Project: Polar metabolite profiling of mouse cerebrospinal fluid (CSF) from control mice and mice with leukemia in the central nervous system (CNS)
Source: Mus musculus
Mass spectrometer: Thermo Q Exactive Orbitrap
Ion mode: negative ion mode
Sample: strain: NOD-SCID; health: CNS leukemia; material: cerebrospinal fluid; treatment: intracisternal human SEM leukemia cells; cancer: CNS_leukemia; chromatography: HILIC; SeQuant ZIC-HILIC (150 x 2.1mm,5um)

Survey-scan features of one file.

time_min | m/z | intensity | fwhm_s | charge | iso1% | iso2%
9.71 | 244.046 | 7.0e5 | 13 | - | - | -
9.71 | 207.051 | 5.0e5 | 22 | - | - | -
9.71 | 129.024 | 4.6e5 | 10 | - | - | -
9.71 | 152.981 | 4.3e5 | 13 | - | - | -
9.71 | 340.963 | 4.2e5 | 16 | - | - | -
9.71 | 189.041 | 4.1e5 | 27 | - | - | -
9.71 | 263.089 | 4.0e5 | 33 | - | - | -
9.71 | 227.068 | 4.0e5 | 13 | - | - | -
9.71 | 428.057 | 4.0e5 | 5 | - | - | -
9.72 | 426.058 | 4.5e5 | 11 | - | - | -
9.73 | 401.058 | 4.0e6 | 16 | - | - | -
9.73 | 321.047 | 3.7e6 | 26 | - | - | -
9.73 | 408.048 | 1.9e6 | 13 | - | - | -
9.73 | 257.031 | 1.1e6 | 33 | - | - | -
9.73 | 315.036 | 7.3e5 | 19 | - | - | -
9.73 | 108.043 | 6.8e5 | 16 | - | - | -
9.73 | 382.101 | 6.5e5 | 13 | - | - | -
9.73 | 288.084 | 5.5e5 | 12 | - | - | -
9.73 | 88.012 | 4.2e5 | 19 | - | - | -
9.73 | 125.036 | 3.9e5 | 16 | - | - | -
9.76 | 191.011 | 5.5e5 | 33 | - | - | -
9.76 | 523.075 | 5.0e5 | 23 | - | - | -
9.76 | 129.014 | 4.2e5 | 18 | - | - | -
9.76 | 128.007 | 4.0e5 | 8 | - | - | -
9.78 | 405.068 | 3.6e6 | 22 | - | - | -
9.81 | 304.068 | 2.8e6 | 23 | 1 | 17 | -
9.81 | 339.960 | 2.4e6 | 16 | - | - | -
9.81 | 229.036 | 2.3e6 | 15 | - | - | -
9.81 | 181.062 | 7.6e5 | 57 | - | - | -
9.81 | 295.067 | 7.4e5 | 28 | - | - | -
9.81 | 191.029 | 4.8e5 | 6 | - | - | -
9.81 | 125.044 | 4.7e5 | 8 | - | - | -
9.81 | 118.015 | 4.6e5 | 33 | - | - | -
9.81 | 156.001 | 4.4e5 | 8 | - | - | -
9.81 | 208.046 | 4.3e5 | 11 | - | - | -
9.81 | 139.004 | 4.3e5 | 18 | - | - | -
9.81 | 163.113 | 4.1e5 | 27 | - | - | -
9.84 | 273.025 | 4.6e6 | 13 | 1 | 12 | -
9.84 | 174.041 | 3.6e6 | 11 | - | - | -
9.84 | 316.068 | 8.1e5 | 20 | - | - | -
9.84 | 381.105 | 7.7e5 | 29 | - | - | -
9.84 | 251.041 | 7.6e5 | 17 | - | - | -
9.84 | 317.052 | 7.0e5 | 20 | - | - | -
9.84 | 130.051 | 6.9e5 | 48 | - | - | -
9.84 | 135.025 | 6.4e5 | 13 | - | - | -
9.84 | 197.996 | 6.1e5 | 13 | - | - | -
9.84 | 192.052 | 5.1e5 | 27 | - | - | -
9.84 | 234.062 | 4.9e5 | 22 | - | - | -
9.84 | 322.050 | 4.5e5 | 29 | - | - | -
9.86 | 322.078 | 7.0e5 | 37 | - | - | -
9.87 | 146.046 | 2.9e6 | 14 | - | - | -
9.87 | 152.060 | 2.7e6 | 11 | - | - | -
9.87 | 134.046 | 2.6e6 | 19 | - | - | -
9.87 | 174.088 | 7.0e5 | 11 | - | - | -
9.87 | 131.083 | 6.6e5 | 14 | - | - | -
9.87 | 164.036 | 4.6e5 | 33 | - | - | -
9.89 | 333.047 | 4.3e6 | 16 | - | - | -
9.89 | 239.115 | 3.6e6 | 13 | 1 | 11 | -
9.89 | 249.062 | 2.4e6 | 17 | 1 | 10 | -
9.89 | 185.009 | 8.2e5 | 37 | - | - | -
9.89 | 100.988 | 5.2e5 | 10 | - | - | -
9.89 | 123.009 | 4.1e5 | 6 | - | - | -
9.89 | 314.052 | 4.1e5 | 64 | - | - | -
9.92 | 201.041 | 3.5e6 | 18 | - | - | -
9.92 | 301.057 | 1.6e6 | 16 | - | - | -
9.92 | 197.978 | 7.1e5 | 35 | - | - | -
9.92 | 261.025 | 6.7e5 | 16 | - | - | -
9.92 | 475.054 | 4.0e5 | 18 | - | - | -
9.95 | 426.938 | 9.4e5 | 4 | - | - | -
9.95 | 259.985 | 6.7e5 | 5 | - | - | -
9.95 | 650.042 | 5.1e5 | 26 | 1 | 36 | -
9.95 | 541.997 | 4.4e5 | 17 | 1 | 21 | -
9.97 | 193.036 | 4.0e6 | 14 | - | - | -
9.97 | 137.036 | 7.0e5 | 64 | - | - | -
9.97 | 446.063 | 5.2e5 | 11 | - | - | -
9.97 | 326.110 | 4.0e5 | 16 | - | - | -
9.99 | 447.060 | 2.3e6 | 11 | 1 | 17 | -
9.99 | 477.070 | 2.2e6 | 13 | 1 | 16 | -
9.99 | 278.060 | 1.5e6 | 36 | - | - | -
9.99 | 502.981 | 7.5e5 | 11 | - | - | -
9.99 | 476.073 | 5.6e5 | 15 | - | - | -
10.00 | 425.004 | 3.2e6 | 11 | 1 | 19 | 16
10.00 | 213.002 | 1.5e6 | 14 | - | - | -
10.00 | 272.041 | 9.7e5 | 27 | - | - | -
10.00 | 362.054 | 9.6e5 | 11 | - | - | -
10.00 | 202.036 | 9.3e5 | 21 | - | - | -
10.00 | 197.996 | 5.7e5 | 19 | - | - | -
10.00 | 135.036 | 5.2e5 | 14 | - | - | -
10.00 | 505.065 | 4.3e5 | 29 | - | - | -
10.00 | 405.017 | 4.0e5 | 10 | - | - | -
10.00 | 191.028 | 4.0e5 | 6 | - | - | -
10.02 | 257.982 | 5.1e6 | 3 | - | - | -
10.02 | 364.992 | 3.2e6 | 3 | - | - | -
10.02 | 405.029 | 2.2e6 | 10 | 1 | 21 | -
10.02 | 426.938 | 1.8e6 | 4 | - | - | -
10.02 | 259.985 | 1.8e6 | 5 | - | - | -
10.02 | 362.994 | 1.4e6 | 3 | - | - | -
10.02 | 362.042 | 1.3e6 | 33 | - | - | -
10.02 | 586.994 | 1.3e6 | 6 | - | - | -
10.02 | 350.976 | 1.3e6 | 3 | - | - | -
10.02 | 279.053 | 9.6e5 | 5 | - | - | -
10.02 | 275.014 | 8.0e5 | 3 | - | - | -
10.02 | 118.999 | 2.0e6 | 13 | - | - | -
10.02 | 137.041 | 1.6e6 | 13 | - | - | -
10.02 | 493.065 | 1.0e6 | 26 | - | - | -
10.02 | 188.057 | 8.8e5 | 13 | - | - | -
10.02 | 374.054 | 7.2e5 | 19 | - | - | -
10.02 | 599.021 | 5.1e5 | 10 | - | - | -
10.02 | 406.993 | 4.6e5 | 12 | - | - | -
10.02 | 102.020 | 4.6e5 | 32 | - | - | -
10.02 | 230.031 | 4.3e5 | 12 | - | - | -
10.04 | 294.994 | 7.1e5 | 14 | - | - | -
10.05 | 503.055 | 2.2e6 | 13 | 1 | 17 | -
10.05 | 364.070 | 1.5e6 | 18 | - | - | -
10.05 | 144.030 | 1.3e6 | 115 | - | - | -
10.05 | 507.062 | 1.0e6 | 14 | - | - | -
10.05 | 232.046 | 9.4e5 | 15 | - | - | -
10.05 | 320.035 | 9.2e5 | 14 | 1 | 25 | -
10.05 | 437.084 | 8.0e5 | 14 | - | - | -
10.05 | 191.010 | 6.7e5 | 29 | - | - | -
10.05 | 132.030 | 6.7e5 | 13 | - | - | -
10.05 | 469.084 | 4.8e5 | 13 | - | - | -
10.05 | 337.049 | 4.8e5 | 13 | - | - | -
10.05 | 193.062 | 4.7e5 | 16 | - | - | -
10.05 | 179.046 | 4.5e5 | 22 | - | - | -
10.05 | 142.008 | 4.0e5 | 11 | - | - | -
10.08 | 126.020 | 1.9e6 | 232 | - | - | -
10.08 | 321.083 | 1.3e6 | 36 | 1 | 16 | -
10.08 | 118.051 | 1.0e6 | 45 | - | - | -
10.08 | 307.031 | 9.5e5 | 15 | - | - | -
10.08 | 398.055 | 8.4e5 | 11 | - | - | -
10.08 | 453.089 | 8.1e5 | 16 | - | - | -
10.08 | 508.054 | 6.4e5 | 8 | - | - | -
10.08 | 75.011 | 5.6e5 | 8 | - | - | -
10.10 | 332.063 | 7.6e5 | 26 | 1 | 8 | -
10.10 | 458.041 | 6.5e5 | 26 | - | - | -
10.10 | 261.062 | 4.3e6 | 21 | - | - | -
10.10 | 171.007 | 3.6e6 | 13 | - | - | -
10.10 | 439.110 | 2.1e6 | 25 | - | - | -
10.10 | 212.020 | 1.9e6 | 11 | - | - | -
10.10 | 221.030 | 1.9e6 | 16 | - | - | -
10.10 | 251.052 | 1.8e6 | 15 | - | - | -
10.10 | 201.004 | 6.9e5 | 13 | - | - | -
10.10 | 346.079 | 6.6e5 | 16 | - | - | -
10.10 | 100.988 | 6.4e5 | 10 | - | - | -
10.10 | 158.046 | 5.6e5 | 22 | - | - | -
10.10 | 259.057 | 5.1e5 | 8 | - | - | -
10.10 | 153.990 | 4.4e5 | 10 | - | - | -
10.13 | 297.026 | 2.2e6 | 13 | 1 | 16 | -
10.13 | 361.042 | 1.0e6 | 21 | - | - | -
10.13 | 137.025 | 5.7e5 | 48 | - | - | -
10.13 | 135.025 | 5.5e5 | 19 | - | - | -
10.13 | 185.046 | 4.2e5 | 19 | - | - | -
10.13 | 371.063 | 4.2e5 | 6 | - | - | -
10.15 | 403.052 | 9.4e5 | 18 | 1 | 11 | -
10.16 | 291.084 | 1.6e6 | 16 | - | - | -
10.16 | 465.089 | 8.2e5 | 20 | - | - | -
10.16 | 419.084 | 7.6e5 | 16 | - | - | -
10.16 | 262.065 | 4.3e5 | 21 | - | - | -
10.16 | 268.030 | 4.2e5 | 11 | - | - | -
10.16 | 164.049 | 4.0e5 | 11 | - | - | -
10.18 | 223.046 | 2.3e6 | 10 | - | - | -
10.18 | 289.057 | 1.6e6 | 17 | 1 | 12 | -
10.18 | 198.041 | 1.5e6 | 18 | - | - | -
10.18 | 181.014 | 1.2e6 | 41 | - | - | -
10.18 | 359.063 | 1.0e6 | 19 | - | - | -
10.18 | 90.028 | 7.6e5 | 21 | - | - | -
10.18 | 228.052 | 7.3e5 | 14 | - | - | -
10.18 | 184.025 | 6.6e5 | 41 | - | - | -
10.18 | 226.036 | 5.6e5 | 6 | - | - | -
10.18 | 225.041 | 5.5e5 | 13 | - | - | -
10.18 | 186.038 | 5.1e5 | 8 | - | - | -
10.18 | 176.057 | 4.3e5 | 11 | - | - | -
10.21 | 357.047 | 1.2e6 | 20 | - | - | -
10.21 | 371.047 | 1.1e6 | 16 | - | - | -
10.21 | 100.988 | 5.5e5 | 8 | - | - | -
10.21 | 353.073 | 4.6e5 | 43 | - | - | -
10.21 | 227.021 | 4.5e5 | 16 | - | - | -
10.21 | 308.063 | 4.3e5 | 11 | - | - | -
10.21 | 133.041 | 4.2e5 | 19 | - | - | -
10.21 | 440.114 | 4.0e5 | 21 | - | - | -
10.23 | 387.058 | 1.1e6 | 41 | - | - | -
10.24 | 127.999 | 2.9e6 | 75 | - | - | -
10.24 | 320.063 | 2.5e6 | 48 | 1 | 17 | -
10.24 | 337.041 | 1.8e6 | 16 | 1 | 12 | 12
10.24 | 274.105 | 1.6e6 | 10 | - | - | -
10.24 | 262.057 | 1.4e6 | 8 | - | - | -
10.24 | 276.073 | 1.2e6 | 11 | - | - | -
10.24 | 303.036 | 1.1e6 | 22 | - | - | -
10.24 | 329.052 | 1.1e6 | 17 | - | - | -
10.24 | 355.052 | 9.7e5 | 15 | - | - | -
10.24 | 367.089 | 8.1e5 | 30 | - | - | -
10.24 | 365.073 | 6.6e5 | 21 | - | - | -
10.24 | 415.052 | 6.4e5 | 29 | - | - | -
10.24 | 458.903 | 6.4e5 | 24 | - | - | -
10.24 | 205.036 | 4.9e5 | 13 | - | - | -
10.24 | 392.064 | 4.3e5 | 10 | - | - | -
10.24 | 225.004 | 3.9e5 | 10 | - | - | -
10.26 | 210.029 | 4.4e6 | 11 | - | - | -
10.26 | 189.052 | 1.6e6 | 38 | - | - | -
10.26 | 78.959 | 7.0e5 | 11 | - | - | -
10.26 | 197.996 | 7.0e5 | 33 | - | - | -
10.26 | 125.036 | 6.3e5 | 19 | - | - | -
10.26 | 228.015 | 5.8e5 | 9 | - | - | -
10.26 | 248.078 | 4.5e5 | 6 | - | - | -
10.28 | 382.080 | 1.2e6 | 10 | - | - | -
10.28 | 231.015 | 1.2e6 | 13 | - | - | -
10.28 | 353.054 | 9.1e5 | 17 | - | - | -
10.28 | 317.015 | 4.2e5 | 13 | - | - | -
10.29 | 336.047 | 3.2e6 | 68 | - | - | -
10.29 | 222.062 | 8.5e5 | 11 | - | - | -
10.29 | 137.036 | 7.4e5 | 19 | - | - | -
10.29 | 290.052 | 7.3e5 | 8 | - | - | -
10.29 | 289.020 | 6.3e5 | 11 | - | - | -
10.29 | 436.055 | 5.7e5 | 13 | - | - | -
10.29 | 439.054 | 4.5e5 | 14 | - | - | -
10.32 | 380.053 | 1.2e6 | 14 | - | - | -
10.32 | 157.014 | 1.2e6 | 25 | - | - | -
10.32 | 397.044 | 1.1e6 | 15 | - | - | -
10.32 | 177.004 | 9.0e5 | 11 | - | - | -
10.32 | 219.034 | 4.4e5 | 19 | - | - | -
10.34 | 520.991 | 8.5e5 | 11 | - | - | -
10.34 | 189.041 | 4.3e5 | 11 | - | - | -
10.34 | 418.044 | 4.1e5 | 16 | - | - | -
10.34 | 286.920 | 4.0e5 | 22 | - | - | -
10.34 | 289.001 | 3.9e5 | 13 | - | - | -
10.37 | 381.049 | 4.8e6 | 14 | 1 | 12 | -
10.37 | 116.035 | 4.2e6 | 11 | - | - | -
10.37 | 231.051 | 3.3e6 | 11 | 1 | 15 | -
10.37 | 425.004 | 3.0e6 | 11 | 1 | 15 | -
10.37 | 443.014 | 2.6e6 | 11 | 1 | 20 | -
10.37 | 191.013 | 1.6e6 | 14 | - | - | -
10.37 | 147.036 | 1.4e6 | 6 | - | - | -
10.37 | 502.981 | 1.2e6 | 8 | 1 | 27 | -
10.37 | 423.040 | 1.1e6 | 11 | - | - | -
10.37 | 217.016 | 1.1e6 | 14 | - | - | -
10.37 | 617.033 | 1.0e6 | 9 | 1 | 25 | -
10.37 | 599.021 | 8.9e5 | 9 | - | - | -
10.37 | 511.075 | 8.2e5 | 13 | - | - | -
10.37 | 635.043 | 7.3e5 | 8 | 1 | 35 | -
10.37 | 337.049 | 6.7e5 | 5 | - | - | -
10.37 | 214.036 | 6.1e5 | 18 | - | - | -
10.37 | 129.012 | 5.8e5 | 10 | - | - | -
10.37 | 343.029 | 5.3e5 | 13 | - | - | -
10.37 | 461.024 | 5.2e5 | 13 | - | - | -
10.37 | 151.994 | 4.7e5 | 25 | - | - | -
10.37 | 376.022 | 4.4e5 | 6 | - | - | -
10.37 | 173.026 | 4.3e5 | 10 | - | - | -
10.37 | 539.002 | 4.3e5 | 10 | - | - | -
10.37 | 433.063 | 4.2e5 | 21 | - | - | -
10.37 | 165.019 | 4.2e5 | 21 | - | - | -
10.37 | 219.176 | 4.2e5 | 6 | - | - | -
10.37 | 428.030 | 4.2e5 | 8 | - | - | -
10.39 | 335.062 | 4.1e6 | 16 | 1 | 19 | -
10.39 | 347.043 | 5.9e5 | 13 | - | - | -
10.40 | 130.999 | 2.2e6 | 19 | - | - | -
10.40 | 88.012 | 1.8e6 | 22 | - | - | -
10.40 | 441.051 | 1.0e6 | 12 | - | - | -
10.40 | 152.981 | 9.4e5 | 22 | - | - | -
10.40 | 299.041 | 5.5e5 | 16 | - | - | -
10.40 | 294.994 | 5.3e5 | 13 | - | - | -
10.40 | 350.073 | 5.2e5 | 14 | - | - | -
10.40 | 249.025 | 4.2e5 | 10 | - | - | -
10.42 | 291.053 | 5.2e5 | 29 | - | - | -
10.42 | 230.067 | 4.8e5 | 14 | - | - | -
10.42 | 317.071 | 4.7e5 | 11 | - | - | -
10.44 | 257.982 | 4.2e6 | 5 | - | - | -
10.44 | 602.988 | 3.6e6 | 5 | - | - | -
10.44 | 586.994 | 2.8e6 | 6 | - | - | -
10.44 | 364.992 | 2.4e6 | 4 | - | - | -
10.44 | 426.938 | 1.0e6 | 5 | - | - | -
10.44 | 350.976 | 9.9e5 | 4 | - | - | -
10.44 | 308.982 | 9.9e5 | 6 | - | - | -
10.44 | 421.025 | 9.6e5 | 5 | - | - | -
10.44 | 405.030 | 7.9e5 | 3 | - | - | -
10.44 | 294.083 | 7.3e5 | 5 | - | - | -
10.44 | 338.073 | 6.3e5 | 6 | - | - | -
10.44 | 601.071 | 5.9e5 | 10 | - | - | -
10.44 | 363.069 | 5.0e5 | 10 | - | - | -
10.44 | 362.994 | 4.7e5 | 4 | - | - | -
10.44 | 583.061 | 4.3e5 | 5 | - | - | -
10.45 | 208.046 | 9.8e5 | 19 | - | - | -
10.45 | 439.035 | 4.3e5 | 11 | - | - | -
10.45 | 125.002 | 4.1e5 | 11 | - | - | -
10.45 | 174.013 | 4.0e5 | 10 | - | - | -
10.48 | 129.014 | 2.0e6 | 11 | - | - | -
10.48 | 341.073 | 1.6e6 | 23 | - | - | -
10.48 | 163.018 | 1.3e6 | 8 | - | - | -
10.48 | 633.028 | 1.1e6 | 10 | 1 | 22 | -
10.48 | 114.020 | 1.0e6 | 35 | - | - | -
10.48 | 99.056 | 8.2e5 | 25 | - | - | -
10.48 | 147.019 | 5.4e5 | 29 | - | - | -
10.48 | 509.059 | 4.7e5 | 22 | - | - | -
10.49 | 422.989 | 1.4e6 | 12 | - | - | -
10.50 | 440.999 | 3.7e6 | 13 | 1 | 20 | -
10.50 | 118.999 | 3.1e6 | 16 | - | - | -
10.50 | 165.029 | 2.3e6 | 16 | - | - | -
10.50 | 131.024 | 2.2e6 | 19 | - | - | -
10.50 | 615.017 | 1.5e6 | 11 | - | - | -
10.50 | 631.012 | 1.5e6 | 10 | 1 | 26 | -
10.50 | 207.004 | 1.3e6 | 8 | - | - | -
10.50 | 189.021 | 1.2e6 | 19 | - | - | -
10.50 | 518.975 | 9.1e5 | 13 | 1 | 34 | -
10.50 | 281.052 | 8.2e5 | 17 | - | - | -
10.50 | 77.013 | 6.3e5 | 10 | - | - | -
10.50 | 536.986 | 5.7e5 | 12 | - | - | -
10.50 | 459.009 | 5.3e5 | 12 | - | - | -
10.50 | 212.057 | 5.1e5 | 25 | - | - | -
10.53 | 379.033 | 5.0e6 | 17 | - | - | -
10.53 | 73.030 | 4.8e6 | 21 | - | - | -
10.53 | 453.994 | 3.4e6 | 10 | - | - | -
10.53 | 183.007 | 3.2e6 | 25 | - | - | -
10.53 | 438.983 | 2.9e6 | 11 | 1 | 21 | -
10.53 | 316.068 | 2.5e6 | 15 | - | - | -
10.53 | 437.019 | 2.2e6 | 13 | 1 | 12 | -
10.53 | 98.025 | 1.6e6 | 38 | - | - | -
10.53 | 228.997 | 1.5e6 | 13 | - | - | -
10.53 | 418.057 | 9.6e5 | 13 | - | - | -
10.53 | 649.022 | 8.9e5 | 6 | 1 | 24 | -
10.53 | 647.007 | 8.1e5 | 8 | 1 | 11 | -
10.53 | 154.051 | 8.1e5 | 24 | - | - | -
10.53 | 534.970 | 8.0e5 | 10 | 1 | 14 | -
10.53 | 260.041 | 7.7e5 | 6 | - | - | -
10.53 | 247.031 | 7.5e5 | 10 | - | - | -
10.53 | 128.980 | 6.3e5 | 14 | - | - | -
10.53 | 437.006 | 5.4e5 | 8 | - | - | -
10.53 | 251.052 | 4.4e5 | 5 | - | - | -
10.53 | 168.030 | 4.4e5 | 22 | - | - | -
10.53 | 162.969 | 4.2e5 | 6 | - | - | -
10.56 | 110.025 | 5.1e6 | 41 | - | - | -
10.56 | 109.041 | 2.4e6 | 140 | - | - | -
10.56 | 129.015 | 1.6e6 | 5 | - | - | -
10.56 | 185.004 | 1.4e6 | 19 | - | - | -
10.56 | 184.062 | 9.5e5 | 22 | - | - | -
10.56 | 164.996 | 7.2e5 | 16 | - | - | -
10.56 | 166.051 | 6.9e5 | 24 | - | - | -
10.56 | 193.062 | 6.7e5 | 22 | - | - | -
10.56 | 112.040 | 6.4e5 | 13 | - | - | -
10.56 | 315.036 | 6.1e5 | 25 | - | - | -
10.56 | 118.023 | 5.6e5 | 18 | - | - | -
10.56 | 179.046 | 5.3e5 | 19 | - | - | -
10.56 | 194.046 | 5.0e5 | 35 | - | - | -
10.56 | 528.085 | 4.1e5 | 5 | - | - | -
10.58 | 325.078 | 3.4e6 | 12 | - | - | -
10.58 | 302.052 | 2.2e6 | 23 | - | - | -
10.58 | 257.030 | 1.8e6 | 15 | - | - | -
10.58 | 233.011 | 1.6e6 | 13 | - | - | -
10.58 | 456.993 | 1.5e6 | 12 | - | - | -
10.58 | 142.981 | 1.3e6 | 46 | - | - | -
10.58 | 378.037 | 1.3e6 | 16 | - | - | -
10.58 | 182.046 | 1.1e6 | 17 | - | - | -
10.58 | 163.032 | 1.0e6 | 8 | - | - | -
10.58 | 380.037 | 8.5e5 | 11 | 1 | 29 | -
10.58 | 174.077 | 6.4e5 | 8 | - | - | -
10.58 | 144.997 | 5.2e5 | 29 | - | - | -
10.58 | 350.042 | 5.2e5 | 8 | - | - | -
10.58 | 160.937 | 5.2e5 | 6 | - | - | -
10.58 | 223.025 | 4.9e5 | 14 | - | - | -
10.58 | 198.041 | 4.4e5 | 11 | - | - | -
10.58 | 454.997 | 4.3e5 | 11 | - | - | -
10.58 | 188.025 | 3.9e5 | 6 | - | - | -
10.58 | 200.057 | 3.9e5 | 13 | - | - | -
10.61 | 436.976 | 1.3e6 | 14 | - | - | -
10.61 | 166.015 | 7.4e5 | 13 | - | - | -
10.61 | 137.035 | 6.9e5 | 8 | - | - | -
10.61 | 75.011 | 4.9e5 | 6 | - | - | -
10.61 | 115.040 | 4.3e5 | 25 | - | - | -
10.63 | 140.012 | 2.4e6 | 11 | - | - | -
10.63 | 228.052 | 2.4e6 | 16 | - | - | -
10.63 | 205.036 | 8.5e5 | 14 | - | - | -
10.63 | 197.996 | 7.3e5 | 14 | - | - | -
10.63 | 444.060 | 6.7e5 | 9 | 1 | 35 | -
10.63 | 303.055 | 4.5e5 | 8 | - | - | -
10.63 | 130.051 | 4.3e5 | 11 | - | - | -
10.63 | 391.100 | 4.2e5 | 13 | - | - | -
10.66 | 184.025 | 1.7e6 | 13 | - | - | -
10.66 | 164.035 | 6.2e5 | 19 | - | - | -
10.66 | 371.026 | 5.1e5 | 8 | - | - | -
10.66 | 393.039 | 4.7e5 | 8 | - | - | -
10.66 | 241.036 | 4.5e5 | 11 | - | - | -
10.66 | 158.046 | 4.2e5 | 8 | - | - | -
10.66 | 307.031 | 4.1e5 | 11 | - | - | -
10.66 | 243.062 | 4.1e5 | 5 | - | - | -
10.68 | 426.983 | 1.3e6 | 6 | 1 | 20 | -
10.69 | 387.043 | 1.9e6 | 8 | 1 | 6 | -
10.69 | 410.988 | 1.2e6 | 10 | - | - | -
10.69 | 365.017 | 1.2e6 | 19 | - | - | -
10.69 | 242.031 | 1.1e6 | 13 | - | - | -
10.69 | 232.046 | 8.6e5 | 13 | - | - | -
10.69 | 203.001 | 8.0e5 | 19 | - | - | -
10.69 | 251.041 | 7.9e5 | 11 | - | - | -
10.69 | 408.972 | 6.3e5 | 11 | 1 | 11 | -
10.69 | 312.094 | 5.7e5 | 8 | - | - | -
10.71 | 103.004 | 4.5e6 | 13 | - | - | -
10.71 | 385.027 | 3.6e6 | 11 | 1 | 9 | -
10.71 | 369.032 | 3.1e6 | 10 | 1 | 14 | -
10.71 | 396.972 | 3.0e6 | 16 | - | - | -
10.71 | 307.067 | 2.6e6 | 11 | - | - | -
10.71 | 337.041 | 1.5e6 | 8 | - | - | -
10.71 | 172.025 | 1.2e6 | 24 | - | - | -
